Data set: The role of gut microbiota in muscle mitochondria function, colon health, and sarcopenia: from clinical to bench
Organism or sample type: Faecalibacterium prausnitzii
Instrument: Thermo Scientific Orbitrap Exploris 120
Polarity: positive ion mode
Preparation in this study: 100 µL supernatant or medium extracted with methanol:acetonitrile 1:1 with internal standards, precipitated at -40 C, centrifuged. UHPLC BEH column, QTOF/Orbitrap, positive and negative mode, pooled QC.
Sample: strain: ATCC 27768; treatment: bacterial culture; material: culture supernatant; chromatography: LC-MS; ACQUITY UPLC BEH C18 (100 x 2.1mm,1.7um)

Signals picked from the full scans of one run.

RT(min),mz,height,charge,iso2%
3.78,441.2,8.2e7,1,-
3.78,748.4,7.0e7,1,12
3.78,526.3,2.1e7,1,-
3.78,321.1,8.7e6,-,-
3.79,160.1,1.1e7,-,-
3.80,258.1,5.7e8,1,1
3.80,280.1,2.7e7,1,-
3.80,628.3,2.5e7,1,-
3.80,344.2,2.2e7,1,-
3.80,601.3,1.1e7,1,7
3.80,698.3,8.6e6,1,-
3.80,515.2,8.0e6,1,-
3.80,104.1,5.1e6,-,-
3.80,334.2,4.6e6,-,-
3.81,641.8,1.6e7,1,-
3.81,642.3,1.3e7,1,-
3.82,176.1,9.9e6,1,-
3.82,1019.5,7.9e6,1,-
3.82,1019.0,7.1e6,1,-
3.82,189.1,6.0e6,-,-
3.82,159.1,5.4e6,-,-
3.83,286.1,4.0e7,1,-
3.83,360.1,1.5e7,-,-
3.83,365.1,1.4e7,1,-
3.83,325.1,7.9e6,1,-
3.83,214.1,6.7e6,1,-
3.83,718.4,5.4e6,1,8
3.83,507.2,3.6e6,1,-
3.84,578.2,2.0e7,1,7
3.84,361.2,1.8e7,-,-
3.84,746.4,1.4e7,1,-
3.84,175.1,8.5e6,-,-
3.85,229.1,6.9e7,1,-
3.85,216.1,1.0e7,-,-
3.85,490.2,5.1e6,1,-
3.85,406.1,4.1e6,-,-
3.85,270.2,3.8e6,-,-
3.86,130.0,4.4e7,1,-
3.86,149.1,1.5e7,1,-
3.86,84.0,1.4e7,-,-
3.86,102.1,1.2e7,-,-
3.86,630.3,6.6e6,1,-
3.86,489.2,6.4e6,-,-
3.86,317.2,4.0e6,-,-
3.86,431.2,3.6e6,1,-
3.86,517.3,3.5e6,-,-
3.88,290.1,4.2e6,-,-
3.88,590.3,3.4e6,1,-
3.89,485.3,7.7e7,1,4
3.89,246.2,3.8e6,-,-
3.90,357.2,1.5e7,1,-
3.91,249.1,1.9e7,1,-
3.91,88.0,9.0e6,-,-
3.91,562.3,7.1e6,1,-
3.91,226.1,6.1e6,1,-
3.91,476.2,5.7e6,1,12
3.91,116.0,4.6e6,-,-
3.92,525.3,1.6e8,1,5
3.92,320.1,1.2e7,1,-
3.92,969.5,7.5e6,1,-
3.92,970.0,7.4e6,1,-
3.92,318.1,4.2e6,-,-
3.92,263.2,3.7e6,-,-
3.93,383.2,1.2e7,-,-
3.93,375.2,4.6e6,-,-
3.93,907.5,4.4e6,1,16
3.94,501.2,1.5e7,1,-
3.94,868.4,5.2e6,1,12
3.95,596.3,3.8e7,1,6
3.95,218.1,2.2e7,-,-
3.95,276.2,1.3e7,1,-
3.96,258.1,1.0e8,1,1
3.96,568.8,4.4e7,1,-
3.96,569.3,2.6e7,-,-
3.96,1136.7,7.9e6,1,25
3.96,348.1,6.6e6,1,-
3.96,579.8,6.6e6,-,-
3.96,387.2,4.5e6,-,-
3.96,580.3,4.1e6,-,-
3.97,219.1,3.5e7,1,-
3.97,186.1,8.0e6,1,-
3.99,690.4,1.0e7,1,7
3.99,590.2,4.2e6,1,-
3.99,285.1,3.5e6,-,-
4.00,582.3,9.8e7,1,6
4.00,235.1,8.9e6,1,-
4.01,245.1,7.1e7,-,-
4.01,336.1,8.6e6,1,-
4.01,303.2,4.2e6,-,-
4.02,706.3,1.8e7,1,10
4.02,490.2,1.2e7,1,4
4.02,329.2,9.0e6,1,-
4.02,272.1,6.2e6,-,-
4.02,205.1,4.2e6,1,-
4.03,389.2,3.0e7,1,3
4.03,856.4,8.4e6,1,15
4.03,615.3,8.4e6,1,10
4.03,669.4,5.1e6,1,-
4.03,669.8,4.0e6,1,-
4.04,246.2,4.7e7,1,-
4.05,576.3,7.5e7,1,-
4.05,576.8,4.8e7,1,-
4.05,231.1,5.4e6,-,-
4.05,355.2,5.4e6,1,-
4.06,561.2,8.2e6,1,6
4.06,587.3,4.4e6,1,-
4.06,454.3,3.9e6,1,-
4.06,716.3,3.4e6,1,-
4.07,230.1,1.5e7,-,-
4.07,286.1,1.1e7,1,-
4.09,190.1,1.2e7,1,-
4.09,262.1,5.4e6,-,-
4.09,713.4,5.3e6,1,-
4.10,653.4,1.6e7,1,8
4.10,248.2,1.2e7,1,2
4.10,611.3,6.3e6,1,-
4.10,611.8,3.9e6,-,-
4.11,646.3,1.5e7,1,8
4.11,632.3,5.3e6,1,-
4.12,465.2,4.4e6,1,-
4.12,490.2,3.9e6,1,-
4.12,464.2,3.6e6,-,-
4.12,511.3,3.4e6,1,-
4.13,373.2,1.6e7,1,-
4.13,258.1,1.5e7,-,-
4.14,244.1,1.1e7,-,-
4.14,594.2,3.7e6,1,-
4.14,382.7,3.4e6,1,-
4.15,477.2,8.1e6,1,-
4.15,764.4,7.2e6,1,15
4.15,649.8,3.6e6,1,14
4.17,415.2,6.6e6,1,6
4.21,218.1,4.1e7,1,1
4.21,657.3,1.5e7,1,7
4.21,679.3,3.9e6,1,-
4.23,234.1,1.1e7,1,-
4.23,285.2,7.4e6,1,6
4.23,551.2,5.5e6,1,-
4.24,387.2,7.7e6,1,-
4.24,504.3,4.4e6,1,-
4.24,788.4,3.5e6,1,13
4.25,232.1,1.3e7,1,-
4.25,669.4,3.6e6,1,-
4.26,216.1,1.3e7,1,-
4.26,644.3,1.1e7,1,-
4.26,428.2,3.5e6,1,-
4.27,349.2,4.4e6,1,10
4.27,258.1,3.4e6,-,-
4.29,577.2,1.4e7,1,6
4.29,620.3,8.0e6,1,6
4.29,271.2,4.6e6,-,-
4.30,277.1,2.0e7,1,-
4.30,886.4,5.9e6,1,15
4.32,631.3,4.1e6,1,-
4.33,606.3,5.5e6,1,6
4.33,257.2,3.6e6,-,-
4.34,462.2,3.5e7,1,4
4.34,348.1,4.5e6,-,-
4.35,276.2,1.3e7,-,-
4.35,272.2,1.0e7,1,-
4.36,748.4,1.0e7,1,9
4.37,247.1,2.2e7,1,-
4.37,519.2,6.8e6,1,18
4.37,243.1,6.5e6,-,-
4.39,204.1,3.8e6,-,-
4.41,573.3,4.6e6,1,7
4.47,377.1,9.2e6,1,2
4.47,522.2,3.5e6,1,-
4.49,508.2,4.1e6,1,-
4.51,675.3,3.0e7,1,7
4.54,244.2,1.2e7,1,-
4.60,184.1,9.2e6,1,-
4.60,849.3,3.7e6,1,11
4.62,522.2,5.3e6,1,-
4.63,266.2,6.3e6,1,-
4.68,203.1,4.9e6,1,-
4.74,309.2,9.5e6,1,2
4.77,175.1,6.4e7,-,-
4.77,442.7,4.6e6,1,-
4.80,116.1,4.2e6,-,-
4.81,175.1,6.3e8,1,-
4.81,349.2,1.0e7,1,-
4.81,158.1,5.9e6,-,-
4.88,147.1,3.7e8,1,-
4.88,130.1,7.7e7,1,-
4.88,84.1,1.4e7,1,-
4.88,129.1,4.9e6,-,-
4.92,189.2,4.8e7,1,1
4.99,147.1,2.3e7,-,-
5.00,161.1,3.7e6,-,-
5.01,270.2,4.5e6,-,-
5.03,373.2,1.7e7,1,3
5.03,147.1,1.0e7,-,-
5.04,246.2,6.1e6,1,-
5.08,357.2,2.5e7,1,2
5.08,179.1,4.0e6,-,-
5.13,151.6,2.1e7,-,-
5.17,151.6,4.3e7,1,-
5.17,152.1,7.3e6,1,-
5.43,175.1,1.4e7,-,-
